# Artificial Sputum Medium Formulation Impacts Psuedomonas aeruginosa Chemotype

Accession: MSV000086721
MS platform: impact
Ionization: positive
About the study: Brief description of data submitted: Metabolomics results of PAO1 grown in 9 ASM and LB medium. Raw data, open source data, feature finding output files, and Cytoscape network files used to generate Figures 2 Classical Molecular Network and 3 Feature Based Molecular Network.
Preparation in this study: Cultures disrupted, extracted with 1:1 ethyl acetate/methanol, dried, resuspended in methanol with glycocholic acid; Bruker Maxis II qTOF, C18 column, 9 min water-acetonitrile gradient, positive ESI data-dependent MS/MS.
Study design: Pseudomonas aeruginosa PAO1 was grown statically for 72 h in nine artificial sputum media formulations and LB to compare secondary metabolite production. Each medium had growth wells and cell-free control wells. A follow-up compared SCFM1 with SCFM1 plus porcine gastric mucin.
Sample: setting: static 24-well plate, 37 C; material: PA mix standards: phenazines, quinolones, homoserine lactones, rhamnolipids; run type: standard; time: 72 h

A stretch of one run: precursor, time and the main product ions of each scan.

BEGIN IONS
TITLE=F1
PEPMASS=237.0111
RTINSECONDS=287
98.9751 100
176.9910 33
142.9525 13
167.0130 12
155.9737 12
158.1621 12
129.1048 10
211.0865 10
111.9845 8
150.9677 7
142.0113 7
84.0560 7
158.9371 7
217.0915 7
127.9610 6
151.0256 6
221.0717 6
122.9514 6
195.0008 6
176.9647 6
194.9610 5
202.9997 5
END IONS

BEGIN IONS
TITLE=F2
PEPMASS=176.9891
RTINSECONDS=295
116.0053 100
101.0042 88
107.0002 86
98.9743 80
76.9982 70
146.0085 58
137.0029 40
67.9911 35
108.9960 35
90.9821 33
58.9860 31
153.0205 28
117.0040 26
167.0366 25
119.0488 24
110.9772 23
119.0176 23
116.1340 21
97.9949 20
73.9860 18
95.0119 18
100.9514 16
END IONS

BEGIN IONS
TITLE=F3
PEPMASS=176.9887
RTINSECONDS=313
97.9941 100
101.0026 94
107.0040 87
116.0060 79
98.9749 75
67.9935 56
76.9971 42
137.0009 36
90.9852 33
120.0896 29
95.0103 23
150.9521 23
58.9855 21
134.9949 21
154.9870 21
68.9909 20
131.0659 20
146.0031 20
79.0230 20
120.9537 18
72.9886 18
169.9507 18
END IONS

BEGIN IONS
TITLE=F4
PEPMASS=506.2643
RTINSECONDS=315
251.0807 100
352.1276 17
252.0859 11
266.1502 8
379.2408 8
405.2104 4
506.2621 3
353.1323 3
END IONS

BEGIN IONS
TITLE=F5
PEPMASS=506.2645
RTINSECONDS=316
251.0809 100
352.1281 18
252.0853 18
266.1491 12
379.2386 7
353.1339 5
506.2611 4
253.0846 2
406.2217 2
405.2167 2
END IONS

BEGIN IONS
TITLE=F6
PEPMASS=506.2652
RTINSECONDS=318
251.0809 100
352.1278 21
252.0837 20
266.1505 18
379.2377 9
506.2632 7
353.1348 6
405.2165 4
244.1693 4
261.1665 3
380.2422 3
245.1717 3
260.1594 2
249.0915 2
END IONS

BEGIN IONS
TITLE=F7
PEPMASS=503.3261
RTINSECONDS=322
244.1690 100
260.1642 72
245.1725 16
261.1674 15
251.0818 14
352.1305 3
END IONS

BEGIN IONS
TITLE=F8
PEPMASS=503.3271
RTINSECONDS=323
244.1696 100
260.1645 75
245.1729 16
261.1680 12
251.0817 5
END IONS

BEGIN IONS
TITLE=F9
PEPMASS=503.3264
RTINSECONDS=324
244.1694 100
260.1642 74
245.1723 17
261.1672 14
END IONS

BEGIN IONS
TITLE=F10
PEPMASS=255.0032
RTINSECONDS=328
98.9753 100
176.9887 43
159.0761 18
116.9851 13
132.9587 12
155.9733 12
150.9274 9
214.1258 8
193.0886 8
105.0337 8
173.9867 8
160.0689 7
102.0893 7
108.0435 6
150.1023 6
155.9505 6
94.9015 5
152.9221 5
196.9956 5
158.9354 5
186.0894 5
79.0212 5
END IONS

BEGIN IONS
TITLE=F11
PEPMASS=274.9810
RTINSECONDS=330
274.9813 100
168.0679 51
246.9865 19
196.0638 12
167.0598 11
256.9732 9
195.0531 8
248.9855 8
169.0725 6
197.0684 5
258.9698 5
257.9753 4
247.9926 3
140.0496 2
72.0807 2
176.9910 2
151.0449 1
93.0608 1
197.0305 1
141.0538 1
146.0564 1
198.0796 1
END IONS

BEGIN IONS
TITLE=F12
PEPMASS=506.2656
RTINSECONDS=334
251.0819 100
252.0858 20
352.1289 17
405.2185 16
379.2402 7
244.1710 6
406.2207 6
506.2678 6
353.1317 5
380.2397 5
245.1732 3
261.1667 3
260.1629 2
END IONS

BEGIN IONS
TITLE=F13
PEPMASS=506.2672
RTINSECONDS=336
251.0810 100
352.1292 27
405.2171 22
252.0859 17
379.2380 14
244.1681 11
506.2697 9
245.1742 6
353.1389 5
406.2222 4
279.0808 3
249.0878 3
381.2447 2
211.0855 2
253.0859 2
225.1028 2
260.1646 2
380.2466 2
END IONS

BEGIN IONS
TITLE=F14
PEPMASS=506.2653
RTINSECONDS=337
251.0808 100
352.1296 16
252.0854 16
405.2183 14
244.1700 13
379.2355 10
245.1712 7
406.2178 7
225.1019 5
353.1307 5
260.1645 4
282.1505 3
261.1689 2
336.1250 2
END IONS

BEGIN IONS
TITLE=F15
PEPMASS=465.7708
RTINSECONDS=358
317.1741 100
317.6754 42
228.1053 11
219.1014 11
318.1785 9
205.0849 5
214.0927 3
178.0854 2
END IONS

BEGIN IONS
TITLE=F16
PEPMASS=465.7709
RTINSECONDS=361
317.1740 100
317.6760 40
219.1009 8
318.1780 8
228.1074 8
205.0858 4
319.1700 3
214.0897 3
169.0796 3
178.0837 2
336.1477 2
318.6801 2
END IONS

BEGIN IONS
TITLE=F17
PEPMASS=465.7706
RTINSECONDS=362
317.1740 100
317.6757 32
318.1761 9
219.1011 8
228.1059 6
205.0843 4
214.0905 3
241.0965 2
END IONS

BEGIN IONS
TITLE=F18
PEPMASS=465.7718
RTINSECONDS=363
317.1750 100
317.6775 40
228.1075 13
219.1021 12
318.1776 7
214.0921 6
336.1509 3
178.0847 3
169.0808 3
205.0873 2
319.1730 2
354.1581 2
END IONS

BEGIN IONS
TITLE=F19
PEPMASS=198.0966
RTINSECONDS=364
169.0754 100
179.0603 42
98.9770 16
168.0688 16
152.0495 11
180.0631 8
132.9581 7
153.0476 6
146.0679 5
145.0551 5
92.0536 4
111.0272 4
163.0083 4
170.0798 4
72.9364 4
70.9573 4
75.0283 4
172.0570 4
174.0491 4
128.9945 4
175.9783 4
114.0450 4
END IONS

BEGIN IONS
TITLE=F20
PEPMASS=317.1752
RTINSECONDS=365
198.1579 100
176.9871 92
155.1429 77
197.1538 74
317.1764 58
298.2069 43
234.9076 42
102.9691 36
180.9283 36
166.1041 35
154.0181 34
258.1062 33
99.9783 33
177.9905 32
79.0212 31
102.0571 31
116.9652 31
219.1030 31
161.0136 30
214.0894 29
266.7855 29
97.0639 28
END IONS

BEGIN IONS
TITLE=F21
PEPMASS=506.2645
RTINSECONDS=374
251.0815 100
405.2190 28
252.0847 18
352.1322 15
379.2369 9
506.2682 8
210.0804 7
406.2223 6
353.1313 4
380.2453 3
334.1222 2
END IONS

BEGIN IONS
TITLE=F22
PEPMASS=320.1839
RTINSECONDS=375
320.1842 100
95.0843 8
125.0961 8
163.9967 7
80.9474 5
225.8684 5
299.1555 5
125.0327 4
122.0806 4
169.1190 4
150.0196 4
161.9547 4
186.0964 4
83.0860 4
168.9901 4
211.1262 3
225.0651 3
END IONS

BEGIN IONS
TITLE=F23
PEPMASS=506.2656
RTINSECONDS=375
251.0826 100
405.2183 48
252.0870 27
352.1312 16
406.2208 16
210.0806 15
379.2423 11
353.1337 9
506.2678 8
380.2446 4
225.1049 4
249.0927 4
133.0072 4
253.0953 3
243.0067 3
223.0853 3
150.9527 3
300.0958 3
155.1066 2
169.0778 2
234.9565 2
347.2080 2
END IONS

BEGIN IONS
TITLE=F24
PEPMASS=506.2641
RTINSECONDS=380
251.0809 100
352.1299 28
405.2188 23
252.0856 19
379.2356 14
406.2202 13
380.2448 9
210.0829 7
353.1343 6
225.1049 5
395.1547 3
317.1423 3
506.2640 3
381.2402 3
244.1674 3
253.0917 2
365.2250 2
236.1348 2
END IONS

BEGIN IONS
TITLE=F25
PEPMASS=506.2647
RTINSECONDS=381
251.0813 100
405.2164 27
352.1286 24
252.0848 18
379.2356 10
353.1302 10
210.0796 9
225.1013 8
317.1463 7
406.2250 6
395.1523 6
380.2424 6
381.2458 4
320.1863 3
506.2672 3
335.1545 3
211.0780 3
237.0654 3
324.1586 2
197.0675 2
END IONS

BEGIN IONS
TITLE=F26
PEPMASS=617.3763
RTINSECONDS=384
320.1830 100
321.1866 18
END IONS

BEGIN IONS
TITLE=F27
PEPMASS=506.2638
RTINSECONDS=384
251.0808 100
352.1299 21
252.0865 16
405.2172 14
379.2398 10
353.1303 8
380.2422 5
506.2631 5
281.1360 4
253.0909 3
210.0775 3
249.0870 3
406.2206 3
320.1752 3
250.1034 2
235.9908 2
END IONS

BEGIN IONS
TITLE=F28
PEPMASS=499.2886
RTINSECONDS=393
499.2887 100
353.2300 41
183.0987 21
329.1571 19
357.1904 14
211.1307 12
354.2342 8
187.0591 5
358.1944 4
330.1620 3
169.0467 3
184.0999 2
355.2338 2
170.0530 2
210.0811 1
212.1364 1
111.0506 1
497.2835 1
331.1541 1
END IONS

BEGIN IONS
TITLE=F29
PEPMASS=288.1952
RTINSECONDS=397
288.1965 100
210.0794 20
188.0708 16
175.0616 16
176.0671 11
152.9453 6
147.0668 5
145.0382 4
186.0549 4
153.8914 3
139.0050 3
232.0596 3
159.0465 3
177.0677 3
190.9615 3
187.0571 2
136.9356 2
161.9684 2
170.9187 2
116.9671 2
236.1230 2
130.0243 2
END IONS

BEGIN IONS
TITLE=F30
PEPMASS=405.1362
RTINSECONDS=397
209.0702 100
197.0705 32
210.0733 14
405.1348 11
387.1247 6
END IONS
